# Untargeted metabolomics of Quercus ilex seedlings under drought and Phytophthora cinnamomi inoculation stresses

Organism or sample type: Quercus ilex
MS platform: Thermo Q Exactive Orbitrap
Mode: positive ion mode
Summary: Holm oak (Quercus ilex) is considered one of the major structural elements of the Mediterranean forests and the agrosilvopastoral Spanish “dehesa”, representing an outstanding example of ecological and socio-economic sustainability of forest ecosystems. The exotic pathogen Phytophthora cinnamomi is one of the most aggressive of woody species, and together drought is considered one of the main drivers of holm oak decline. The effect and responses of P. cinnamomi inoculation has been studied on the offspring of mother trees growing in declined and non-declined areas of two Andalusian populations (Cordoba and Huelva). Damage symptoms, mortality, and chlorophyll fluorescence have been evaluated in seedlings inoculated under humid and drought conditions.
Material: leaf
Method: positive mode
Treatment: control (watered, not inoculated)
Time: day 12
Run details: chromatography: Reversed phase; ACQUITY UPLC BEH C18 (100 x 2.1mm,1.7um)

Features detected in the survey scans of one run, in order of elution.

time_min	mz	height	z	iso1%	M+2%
5.50	554.2587	1.8e6	1	34	-
5.50	563.2301	1.2e6	-	-	-
5.50	341.1588	1.1e6	-	-	-
5.50	542.2226	1.0e6	-	-	-
5.51	303.0132	7.9e6	1	15	-
5.51	134.9962	4.8e6	-	-	-
5.51	129.0543	3.2e6	-	-	-
5.51	413.2136	2.1e6	-	-	-
5.51	495.1830	1.9e6	-	-	-
5.51	162.0911	1.8e6	-	-	-
5.51	471.0527	1.6e6	-	-	-
5.51	242.1746	1.3e6	-	-	-
5.51	391.1743	1.1e6	-	-	-
5.51	279.1200	1.0e6	-	-	-
5.52	325.1277	3.6e6	1	16	-
5.52	211.0963	3.0e6	-	-	-
5.52	481.1673	2.8e6	1	25	-
5.52	392.2272	1.8e6	-	-	-
5.52	510.2535	1.3e6	-	-	-
5.52	199.0963	1.2e6	-	-	-
5.52	293.1379	1.2e6	-	-	-
5.52	343.1745	1.0e6	-	-	-
5.54	383.1306	6.9e6	1	19	-
5.54	575.2091	5.2e6	-	-	-
5.54	443.1902	3.9e6	-	-	-
5.54	263.1274	3.5e6	-	-	-
5.54	378.1752	3.3e6	-	-	-
5.54	205.1432	2.6e6	-	-	-
5.54	570.2538	2.5e6	-	-	-
5.54	465.1724	2.3e6	-	-	-
5.54	343.1383	1.9e6	1	17	-
5.54	233.1168	1.5e6	-	-	-
5.55	529.2038	4.5e6	-	-	-
5.55	389.1777	4.2e6	1	20	-
5.55	397.1639	3.7e6	1	28	-
5.55	524.2483	2.6e6	-	-	-
5.55	417.1514	1.7e6	-	-	-
5.55	341.1378	1.7e6	-	-	-
5.55	402.1835	1.1e6	-	-	-
5.56	371.1671	6.6e6	1	17	-
5.56	447.2217	4.6e6	1	19	-
5.56	579.2197	1.9e6	1	29	-
5.56	482.2588	1.8e6	-	-	-
5.56	289.0702	1.5e6	-	-	-
5.56	415.1744	1.5e6	1	27	-
5.56	489.2190	1.4e6	-	-	-
5.56	499.2141	1.4e6	-	-	-
5.56	252.0932	1.2e6	-	-	-
5.56	435.1619	1.1e6	-	-	-
5.58	465.2323	8.3e6	1	21	-
5.58	597.2296	5.7e6	1	33	7
5.58	571.1988	3.6e6	1	26	-
5.58	449.0707	3.0e6	-	-	-
5.58	207.1016	2.5e6	-	-	-
5.58	531.2038	2.4e6	1	22	-
5.58	211.1299	1.8e6	-	-	-
5.58	385.1638	1.0e6	-	-	-
5.59	348.2011	8.6e6	1	19	-
5.59	163.1478	8.1e6	-	-	-
5.59	155.1063	6.7e6	-	-	-
5.59	272.2215	6.3e6	-	-	-
5.59	211.1688	6.0e6	1	15	-
5.59	173.1322	4.4e6	-	-	-
5.59	123.0802	4.1e6	-	-	-
5.59	119.0853	3.2e6	-	-	-
5.59	149.1322	3.1e6	-	-	-
5.59	225.1845	3.1e6	-	-	-
5.59	183.1376	2.7e6	-	-	-
5.59	121.0646	2.7e6	-	-	-
5.59	95.0853	1.9e6	-	-	-
5.59	376.2323	1.8e6	-	-	-
5.59	601.1179	1.7e6	-	-	-
5.59	387.2002	1.2e6	-	-	-
5.59	165.1635	1.2e6	-	-	-
5.59	85.0645	1.0e6	-	-	-
5.60	517.2248	5.6e6	1	27	-
5.60	200.1431	4.6e6	-	-	-
5.60	479.2117	4.5e6	1	21	-
5.60	471.1829	4.1e6	1	23	-
5.60	461.1622	3.7e6	-	-	-
5.60	496.2374	2.5e6	-	-	-
5.60	533.2197	2.4e6	1	24	-
5.60	137.1322	1.4e6	-	-	-
5.60	495.2429	1.1e6	-	-	-
5.62	607.2562	9.4e6	1	28	-
5.62	487.0839	4.9e6	1	23	-
5.62	303.0493	4.6e6	1	17	-
5.62	585.2741	3.4e6	1	32	-
5.62	255.0899	3.2e6	-	-	-
5.62	139.1115	2.8e6	-	-	-
5.62	93.0697	2.8e6	-	-	-
5.62	253.1405	1.8e6	-	-	-
5.62	270.2059	1.5e6	-	-	-
5.62	602.3008	1.5e6	-	-	-
5.62	167.1427	1.3e6	-	-	-
5.62	301.0338	1.0e6	-	-	-
5.62	259.0829	1.0e6	-	-	-
5.63	137.0595	6.1e6	-	-	-
5.63	453.1781	2.5e6	1	23	-
5.63	179.1064	2.2e6	-	-	-
